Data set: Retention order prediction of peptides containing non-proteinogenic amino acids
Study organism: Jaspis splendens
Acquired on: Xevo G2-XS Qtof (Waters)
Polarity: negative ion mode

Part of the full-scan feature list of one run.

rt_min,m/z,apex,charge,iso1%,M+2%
8.12,199.805,5.3e2,-,-,-
8.13,325.189,3.2e2,-,-,-
8.14,100.936,4.2e2,-,-,-
8.14,178.100,3.4e2,-,-,-
8.15,325.183,3.0e2,-,-,-
8.15,197.817,2.8e2,-,-,-
8.15,485.288,2.4e2,-,-,-
8.15,100.932,4.0e2,-,-,-
8.15,227.164,4.4e2,-,-,-
8.16,229.189,2.5e2,-,-,-
8.17,693.249,3.6e2,-,-,-
8.18,195.816,4.5e2,-,-,-
8.18,199.805,4.8e2,-,-,-
8.18,325.179,4.1e2,-,-,-
8.19,195.811,6.4e2,-,-,-
8.19,100.937,2.7e2,-,-,-
8.19,213.147,2.5e2,-,-,-
8.19,178.842,2.4e2,-,-,-
8.20,227.169,4.1e2,-,-,-
8.20,695.229,3.5e2,-,-,-
8.20,229.181,3.1e2,-,-,-
8.20,693.226,2.6e2,-,-,-
8.21,195.807,5.4e2,-,-,-
8.21,280.165,3.1e2,-,-,-
8.21,100.932,2.9e2,-,-,-
8.21,116.935,4.3e2,-,-,-
8.21,227.171,2.7e2,-,-,-
8.21,633.333,2.5e2,-,-,-
8.22,197.819,2.7e2,-,-,-
8.22,325.184,4.7e2,-,-,-
8.23,178.100,3.3e2,-,-,-
8.24,199.805,4.4e2,-,-,-
8.24,178.100,2.4e2,-,-,-
8.25,280.160,2.8e2,-,-,-
8.25,178.097,2.5e2,-,-,-
8.25,199.814,2.9e2,-,-,-
8.26,695.235,3.5e2,1,35,-
8.26,325.190,2.8e2,-,-,-
8.26,325.185,3.6e2,-,-,-
8.27,295.159,3.5e2,-,-,-
